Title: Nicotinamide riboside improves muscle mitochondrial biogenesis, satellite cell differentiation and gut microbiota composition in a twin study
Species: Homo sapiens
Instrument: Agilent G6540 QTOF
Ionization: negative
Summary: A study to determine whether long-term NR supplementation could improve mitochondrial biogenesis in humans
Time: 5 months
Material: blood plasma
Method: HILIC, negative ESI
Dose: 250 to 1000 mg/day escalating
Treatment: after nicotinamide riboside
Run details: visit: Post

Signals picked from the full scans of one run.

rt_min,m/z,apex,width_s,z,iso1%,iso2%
11.32,426.992,1.3e3,56,-,-,-
11.32,715.002,1.3e3,10,-,-,-
11.33,344.986,1.9e3,28,-,-,-
11.33,534.998,1.5e3,59,-,-,-
11.33,594.995,1.3e3,40,-,-,-
11.34,440.996,1.6e3,53,-,-,-
11.35,685.000,1.4e3,62,-,-,-
11.36,605.000,1.5e3,77,-,-,-
11.36,667.000,1.4e3,64,-,-,-
11.37,478.995,1.3e3,34,-,-,-
11.38,470.997,1.4e3,31,-,-,-
11.38,448.997,1.4e3,43,-,-,-
11.39,458.993,1.5e3,59,-,-,-
11.39,412.991,1.4e3,6,-,-,-
11.39,370.996,1.4e3,34,-,-,-
11.39,504.998,1.3e3,29,-,-,-
11.39,640.998,1.3e3,17,-,-,-
11.40,372.997,1.6e3,45,-,-,-
11.40,522.997,1.5e3,57,-,-,-
11.40,644.998,1.3e3,53,-,-,-
11.41,378.995,1.3e3,21,-,-,-
11.42,368.992,1.6e3,36,-,-,-
11.42,394.993,1.3e3,6,-,-,-
11.43,540.995,1.3e3,24,-,-,-
11.43,632.999,1.3e3,72,-,-,-
11.43,669.003,1.3e3,32,-,-,-
11.43,414.996,1.3e3,23,-,-,-
11.45,514.994,1.3e3,7,-,-,-
11.46,402.992,1.3e3,8,-,-,-
11.47,552.995,1.4e3,7,-,-,-
11.47,454.998,1.3e3,59,-,-,-
11.48,531.004,1.3e3,12,-,-,-
11.49,510.999,1.5e3,38,-,-,-
11.50,296.996,1.5e3,49,-,-,-
11.51,424.997,1.3e3,6,-,-,-
11.51,498.996,1.3e3,30,-,-,-
11.52,513.002,1.3e3,9,-,-,-
11.53,434.993,1.6e3,25,-,-,-
11.53,230.988,1.3e3,24,-,-,-
11.54,518.997,1.5e3,64,-,-,-
11.54,490.996,1.5e3,26,-,-,-
11.54,450.993,1.4e3,46,-,-,-
11.55,472.992,1.6e3,6,-,-,-
11.55,496.998,1.5e3,37,-,-,-
11.55,464.999,1.3e3,32,-,-,-
11.56,410.993,1.4e3,35,-,-,-
11.57,555.000,1.4e3,12,-,-,-
11.57,679.000,1.3e3,47,-,-,-
11.58,292.987,1.4e3,28,-,-,-
11.61,368.993,1.5e3,5,-,-,-
11.61,453.001,1.3e3,7,-,-,-
11.61,446.993,1.3e3,31,-,-,-
11.62,318.987,1.6e3,35,-,-,-
11.64,418.997,1.4e3,13,-,-,-
11.64,537.001,1.3e3,12,-,-,-
11.65,394.990,1.6e3,50,-,-,-
11.65,530.997,1.4e3,28,-,-,-
11.66,350.992,1.7e3,52,-,-,-
11.66,412.999,1.3e3,30,-,-,-
11.67,382.993,1.3e3,6,-,-,-
11.67,330.986,1.3e3,6,-,-,-
11.68,356.997,1.5e3,4,-,-,-
11.68,520.994,1.4e3,9,-,-,-
11.68,444.993,1.4e3,18,-,-,-
11.69,617.001,1.4e3,27,-,-,-
11.69,564.999,1.4e3,53,-,-,-
11.69,527.002,1.3e3,6,-,-,-
11.69,560.997,1.3e3,34,-,-,-
11.70,438.997,1.7e3,43,-,-,-
11.71,340.995,1.4e3,20,-,-,-
11.71,284.996,1.3e3,22,-,-,-
11.72,368.990,1.5e3,37,-,-,-
11.72,655.001,1.3e3,38,-,-,-
11.73,543.002,1.3e3,7,-,-,-
11.75,500.991,1.3e3,9,-,-,-
11.76,356.995,1.4e3,28,-,-,-
11.77,294.986,1.9e3,36,-,-,-
11.77,550.997,1.3e3,31,-,-,-
11.78,414.998,1.3e3,18,-,-,-
11.79,627.001,1.3e3,18,-,-,-
11.80,505.003,1.4e3,10,-,-,-
11.80,346.996,1.3e3,24,-,-,-
11.80,570.998,1.3e3,21,-,-,-
11.81,422.998,1.4e3,50,-,-,-
11.82,466.997,1.6e3,86,-,-,-
11.82,532.998,1.4e3,51,-,-,-
11.82,631.002,1.3e3,30,-,-,-
11.82,378.996,1.3e3,20,-,-,-
11.83,226.994,1.6e3,32,-,-,-
11.83,569.001,1.4e3,53,-,-,-
11.83,499.001,1.4e3,9,-,-,-
11.83,406.994,1.4e3,13,-,-,-
11.83,675.009,1.4e3,8,-,-,-
11.83,302.990,1.3e3,34,-,-,-
11.84,546.999,1.3e3,29,-,-,-
11.84,506.996,1.3e3,15,-,-,-
11.85,392.990,1.4e3,23,-,-,-
11.87,294.985,1.6e3,4,-,-,-
11.87,424.992,1.4e3,24,-,-,-
11.88,504.997,1.6e3,14,-,-,-
